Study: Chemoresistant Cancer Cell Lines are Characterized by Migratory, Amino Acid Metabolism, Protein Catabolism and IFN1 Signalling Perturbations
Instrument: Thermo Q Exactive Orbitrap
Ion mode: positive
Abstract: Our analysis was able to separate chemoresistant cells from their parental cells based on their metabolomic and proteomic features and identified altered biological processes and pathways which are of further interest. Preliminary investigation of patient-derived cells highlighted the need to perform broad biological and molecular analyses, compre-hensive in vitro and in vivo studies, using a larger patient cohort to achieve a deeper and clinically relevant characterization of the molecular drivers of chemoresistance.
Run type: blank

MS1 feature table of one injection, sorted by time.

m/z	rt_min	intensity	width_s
102.0131	25.61	8.4e4	24
432.2802	25.61	7.2e4	6
134.0811	25.61	5.5e4	6
196.1332	25.64	9.2e4	29
217.9503	25.64	7.8e4	5
246.1332	25.64	6.9e4	9
118.0910	25.65	8.5e4	14
227.1874	25.65	8.2e4	10
616.4265	25.65	7.1e4	10
188.1280	25.67	1.3e5	73
141.1137	25.67	9.7e4	28
273.9228	25.69	9.4e4	11
120.0237	25.70	2.1e5	133
144.9595	25.70	1.9e5	11
185.1175	25.70	1.0e5	30
132.0655	25.70	8.5e4	17
184.9898	25.70	8.3e4	19
220.9478	25.70	7.8e4	35
145.0300	25.72	1.3e5	74
96.0237	25.72	1.2e5	96
251.1643	25.72	7.7e4	16
139.9822	25.72	5.9e4	10
335.8100	25.72	5.4e4	7
231.1337	25.75	1.3e5	21
212.1705	25.75	1.3e5	7
142.0863	25.75	1.0e5	87
174.1130	25.75	8.7e4	11
122.9614	25.75	8.0e4	22
144.0659	25.75	8.0e4	10
116.0021	25.75	7.5e4	38
90.0550	25.75	7.4e4	34
139.0504	25.77	1.1e5	23
141.9827	25.77	8.7e4	21
127.0756	25.77	6.8e4	19
212.0503	25.78	1.7e5	5
333.8114	25.78	1.5e5	19
146.9645	25.78	1.2e5	12
564.3587	25.78	8.7e4	11
139.9476	25.78	7.0e4	7
120.9738	25.78	6.5e4	6
212.1349	25.80	3.3e5	8
709.9337	25.80	9.1e4	6
183.1020	25.80	7.6e4	38
212.1287	25.81	5.1e5	18
145.0014	25.81	2.5e5	27
137.9504	25.81	1.1e5	36
156.0769	25.81	1.1e5	34
217.9503	25.81	9.9e4	4
160.0967	25.81	8.9e4	24
171.8700	25.81	7.0e4	33
161.9502	25.81	6.9e4	18
202.9218	25.81	6.6e4	5
138.9846	25.83	7.7e5	129
97.9915	25.83	6.6e5	44
104.0708	25.83	4.6e5	23
97.9580	25.83	2.9e5	76
212.0142	25.83	2.3e5	12
129.0658	25.83	7.6e4	50
146.9335	25.83	7.2e4	12
144.9364	25.85	1.3e5	23
182.0236	25.85	7.0e4	11
149.1327	25.85	6.3e4	7
141.9655	25.86	1.3e5	13
357.2825	25.86	1.0e5	88
212.1470	25.86	8.9e4	10
317.0415	25.86	8.0e4	6
125.9537	25.88	1.1e6	401
212.0611	25.88	3.8e5	14
220.1904	25.88	3.3e5	141
144.9979	25.88	2.1e5	11
146.9964	25.88	9.5e4	13
147.0035	25.88	8.5e4	13
125.1075	25.89	1.3e5	35
101.9538	25.89	1.2e5	76
324.8257	25.89	1.1e5	48
169.0860	25.89	8.1e4	10
313.1755	25.89	8.1e4	17
226.8886	25.89	7.3e4	13
322.8669	25.89	6.9e4	7
277.1795	25.91	9.6e4	25
104.1072	25.91	9.4e4	13
100.0759	25.91	9.1e4	12
279.1590	25.91	7.4e4	12
132.0656	25.91	6.8e4	13
163.0754	25.91	6.2e4	22
208.1331	25.91	5.7e4	9
212.0191	25.93	1.7e5	7
146.1653	25.93	9.9e4	34
417.7747	25.93	8.5e4	44
173.0168	25.93	6.1e4	12
203.1642	25.94	2.2e5	46
145.0265	25.94	1.3e5	47
151.0118	25.94	1.1e5	43
303.8284	25.94	1.1e5	25
196.1332	25.94	8.0e4	15
120.9661	25.94	7.8e4	14
285.1819	25.96	8.2e4	24
99.9549	25.97	1.7e5	81
145.0053	25.97	1.5e5	13
170.1175	25.99	8.9e4	15
213.9010	25.99	8.2e4	12
203.0530	25.99	8.1e4	9
158.0968	25.99	6.2e4	44
616.4262	26.00	8.7e4	5
217.9504	26.00	8.3e4	10
162.0995	26.00	6.7e4	16
173.1285	26.02	1.5e5	140
140.9971	26.02	1.2e5	78
133.9600	26.02	6.8e4	10
177.9580	26.02	6.0e4	11
212.0566	26.04	3.9e5	11
139.9686	26.04	1.8e5	89
432.2805	26.04	8.3e4	21
307.2130	26.04	7.7e4	20
103.9508	26.04	6.3e4	19
187.1078	26.04	6.2e4	8
102.0131	26.04	5.9e4	11
140.9813	26.05	4.2e5	126
212.1281	26.05	3.9e5	10
142.9802	26.05	3.0e5	129
145.0010	26.05	2.2e5	15
146.9994	26.05	1.1e5	10
250.1880	26.05	9.3e4	34
175.9897	26.05	6.5e4	6
107.0705	26.05	6.3e4	12
92.0707	26.05	5.9e4	15
252.1440	26.05	5.5e4	10
162.9132	26.07	1.3e5	21
188.1282	26.07	1.0e5	55
211.9032	26.07	8.7e4	9
251.1644	26.08	1.1e5	13
256.1651	26.08	7.9e4	12
204.1231	26.08	7.2e4	9
202.9219	26.08	7.2e4	12
182.0236	26.10	5.4e4	10
164.9302	26.12	8.7e4	55
218.9849	26.12	6.5e4	14
300.2646	26.13	7.7e4	13
184.9900	26.13	6.8e4	15
212.0621	26.15	4.7e5	10
144.9622	26.15	2.3e5	21
146.9601	26.15	9.2e4	19
242.9514	26.15	8.9e4	5
143.0707	26.15	7.7e4	6
158.1542	26.15	7.2e4	9
88.0756	26.18	2.7e5	52
127.0754	26.18	7.5e4	19
212.1344	26.20	2.7e5	9
212.0140	26.20	2.2e5	19
137.9840	26.20	1.3e5	91
227.1522	26.20	9.9e4	6
210.1690	26.20	7.2e4	4
146.9337	26.20	7.1e4	34
213.6634	26.21	1.3e5	8
210.5440	26.21	1.3e5	8
163.0756	26.21	7.7e4	15
219.8992	26.21	7.5e4	17
106.9667	26.23	1.0e5	14
130.0864	26.23	9.9e4	56
126.1028	26.23	6.2e4	11
709.9332	26.24	1.5e5	7
144.9362	26.24	1.3e5	62
303.8283	26.24	9.3e4	16
203.0532	26.24	8.2e4	12
212.1718	26.26	1.8e5	13
300.7062	26.26	9.3e4	8
343.6461	26.26	8.7e4	9
285.1818	26.26	6.6e4	7
143.9645	26.29	8.5e4	32
144.9586	26.31	1.3e5	9
324.8656	26.31	7.7e4	21
213.9010	26.32	7.2e4	9
233.8906	26.32	7.2e4	10
330.1240	26.32	6.2e4	7
212.0620	26.36	4.8e5	7
144.9635	26.36	2.7e5	10
144.9978	26.36	2.3e5	12
212.0093	26.36	1.7e5	6
146.9963	26.36	9.4e4	6
147.0010	26.36	8.1e4	19
114.0551	26.36	6.4e4	4
212.1762	26.37	2.2e5	10
198.0010	26.37	9.1e4	9
111.0555	26.37	9.0e4	19
144.9389	26.37	7.9e4	11
97.9915	26.39	6.3e5	64
160.9165	26.39	2.2e5	57
212.0510	26.39	1.4e5	5
219.8992	26.39	8.7e4	7
421.0545	26.39	7.4e4	18
141.0913	26.39	6.5e4	8
133.9600	26.39	6.3e4	11
212.0140	26.40	2.5e5	8
156.0770	26.40	9.2e4	5
115.0867	26.40	7.2e4	13
100.1121	26.42	1.2e5	39
132.0655	26.42	9.9e4	37
211.9031	26.42	9.2e4	24
162.0761	26.44	1.3e5	18
202.9218	26.44	9.5e4	41
166.0498	26.44	8.9e4	28
419.0565	26.44	8.8e4	24
285.2277	26.44	7.8e4	11
141.9827	26.45	8.7e4	9
146.1653	26.47	1.7e5	14
423.1835	26.47	9.7e4	34
171.8701	26.47	8.8e4	39
164.0922	26.47	8.3e4	26
246.1332	26.47	8.3e4	19
218.9850	26.47	7.3e4	15
146.9914	26.48	1.2e5	13
142.0863	26.48	9.4e4	13
173.1174	26.48	6.5e4	31
178.1309	26.52	8.0e4	7
520.3326	26.52	6.6e4	8
212.1785	26.55	2.2e5	10
328.2118	26.55	6.3e4	7
103.9506	26.55	5.6e4	19
335.8096	26.56	7.2e4	7
212.0181	26.58	1.8e5	15
146.9926	26.58	1.4e5	14
324.8258	26.58	8.9e4	9
210.1688	26.58	6.9e4	20
114.0552	26.58	6.9e4	7
621.5693	26.60	1.0e5	10
147.0651	26.60	8.2e4	18
197.0169	26.60	7.1e4	5
372.2490	26.61	9.1e4	14
313.1752	26.61	8.6e4	8
213.9010	26.61	7.0e4	8
174.1129	26.61	6.1e4	9
147.0000	26.63	1.1e5	18
227.2128	26.63	8.1e4	10
186.8989	26.64	9.0e4	4
212.1289	26.66	4.9e5	15
88.0755	26.66	2.7e5	12
145.0270	26.66	1.2e5	20
141.1137	26.66	1.2e5	42
156.0769	26.66	8.4e4	15
324.8658	26.66	8.2e4	19
289.0970	26.66	6.9e4	19
146.9337	26.66	6.3e4	9
471.3533	26.67	2.0e5	46
129.0659	26.67	1.1e5	24
167.1065	26.67	9.7e4	78
170.1174	26.67	7.2e4	33
141.9827	26.67	7.0e4	11
212.1333	26.69	3.6e5	4
144.9666	26.69	2.3e5	41
97.9581	26.69	2.1e5	29
162.9292	26.69	1.8e5	39
335.8093	26.69	1.0e5	4
229.1550	26.69	8.8e4	32
144.9600	26.71	1.7e5	21
185.1174	26.71	1.3e5	9
164.9121	26.71	9.1e4	81
152.1284	26.71	6.8e4	9
100.0395	26.71	6.3e4	9
236.0734	26.72	1.7e5	29
380.1734	26.72	7.8e4	26
155.1183	26.72	5.6e4	8
155.1067	26.74	1.1e5	32
355.2229	26.74	9.8e4	38
184.9899	26.74	7.5e4	7
139.9474	26.74	6.0e4	8
212.0557	26.77	3.8e5	23
137.9504	26.77	1.2e5	18
250.1880	26.77	8.9e4	18
333.8115	26.77	7.9e4	9
126.1028	26.77	7.5e4	10
122.9614	26.77	6.2e4	19
291.0677	26.77	5.7e4	15
144.9275	26.79	8.3e4	11
157.0859	26.79	6.6e4	9
212.0096	26.80	1.7e5	9
164.9302	26.80	9.1e4	11
125.1075	26.80	8.6e4	8
322.8277	26.80	6.0e4	8
212.1757	26.82	2.3e5	9
178.1307	26.82	8.1e4	13
212.0618	26.83	4.1e5	6
258.1556	26.83	1.5e5	108
145.0045	26.83	1.3e5	14
710.2182	26.83	1.2e5	9
95.0605	26.83	1.1e5	38
146.9684	26.83	1.0e5	10
300.2645	26.83	9.0e4	26
145.0973	26.83	8.8e4	45
203.1069	26.83	8.7e4	11
104.1072	26.83	8.5e4	18
279.1588	26.83	8.2e4	8
421.0544	26.83	7.8e4	11
90.0551	26.83	6.0e4	9
226.8884	26.85	1.3e5	38
174.0761	26.85	8.3e4	20
233.8907	26.85	7.2e4	8
258.1106	26.85	6.0e4	7
144.9977	26.87	1.8e5	5
141.0912	26.87	8.4e4	17
273.2364	26.88	9.6e4	12
119.0858	26.88	8.4e4	34
375.2388	26.90	7.8e4	8
696.4362	26.91	1.2e5	6
212.1827	26.91	1.2e5	10
111.0555	26.91	8.2e4	11
183.1022	26.91	6.4e4	6
88.0755	26.93	2.5e5	9
173.1173	26.93	1.0e5	12
167.1430	26.95	1.4e5	66
144.9669	26.95	1.0e5	6
324.8657	26.95	8.9e4	5
285.2274	26.95	8.0e4	11
621.3186	26.96	2.4e5	8
710.0768	26.96	2.0e5	30
415.2456	26.96	1.3e5	11
154.0868	26.96	7.8e4	5
178.0863	26.98	1.8e5	34
165.0548	26.99	8.0e5	7
317.1725	26.99	4.6e5	5
221.1170	26.99	4.2e5	9
277.1795	26.99	4.1e5	8
123.0442	26.99	2.5e5	7
150.0267	26.99	2.3e5	7
238.1438	26.99	2.1e5	12
139.9241	26.99	1.4e5	5
224.0912	26.99	1.4e5	5
167.1066	26.99	8.6e4	7
298.8476	27.01	1.0e6	7
312.2170	27.01	9.5e5	8
196.9545	27.01	9.4e5	4
389.7783	27.01	8.0e5	6
104.0708	27.01	7.5e5	9
340.2482	27.01	6.8e5	5
131.9699	27.01	5.6e5	8
191.9990	27.01	5.6e5	6
183.0655	27.01	5.5e5	8
391.7765	27.01	5.4e5	6
372.7504	27.01	5.3e5	6
302.8440	27.01	5.0e5	7
327.8466	27.01	4.7e5	17
273.9229	27.01	3.8e5	8
244.1903	27.01	3.3e5	7
106.9667	27.01	3.3e5	7
213.9113	27.01	3.1e5	7
281.1284	27.01	2.8e5	6
91.9382	27.01	2.6e5	8
328.2120	27.01	2.5e5	8
302.2324	27.01	2.4e5	6
166.0863	27.01	2.3e5	7
180.9509	27.01	1.5e5	6
218.1754	27.01	1.3e5	13
333.8115	27.01	1.3e5	5
213.1486	27.01	1.3e5	7
476.7135	27.01	1.3e5	5
174.0759	27.01	1.3e5	5
242.7920	27.01	1.2e5	5
506.7081	27.02	7.8e5	22
243.1958	27.02	7.6e5	6
281.8203	27.02	7.4e5	21
89.9400	27.02	5.6e5	10
299.8313	27.02	5.1e5	6
362.8549	27.02	4.4e5	6
387.7798	27.02	4.1e5	6
295.1903	27.02	3.6e5	6
191.8793	27.02	3.6e5	10
361.1758	27.02	3.4e5	5
136.0757	27.02	3.3e5	245
203.1072	27.02	3.2e5	6
246.2061	27.02	2.9e5	7
139.0504	27.02	2.8e5	7
270.9760	27.02	2.6e5	5
455.7838	27.02	2.5e5	5
267.1951	27.02	2.2e5	5
347.1963	27.02	2.1e5	5
239.2008	27.02	2.0e5	7
459.2716	27.02	1.9e5	9
151.8618	27.02	1.9e5	8
326.8761	27.02	1.8e5	5
166.0499	27.02	1.6e5	11
241.1802	27.02	1.5e5	6
336.1808	27.02	1.4e5	11
295.2088	27.02	1.3e5	7
284.0989	27.02	1.3e5	4
126.0551	27.02	9.5e4	7
310.8301	27.04	1.2e6	10
500.7129	27.04	9.9e5	20
283.8181	27.04	9.9e5	13
161.0963	27.04	8.9e5	13
364.8532	27.04	6.6e5	6
301.8299	27.04	6.0e5	9
214.8950	27.04	5.5e5	11
223.8955	27.04	5.3e5	9
330.2640	27.04	5.0e5	8
399.7626	27.04	4.8e5	9
275.9200	27.04	4.1e5	7
710.2186	27.04	3.7e5	7
296.2220	27.04	2.9e5	6
709.9340	27.04	2.9e5	7
303.8281	27.04	2.7e5	10
297.2427	27.04	2.5e5	8
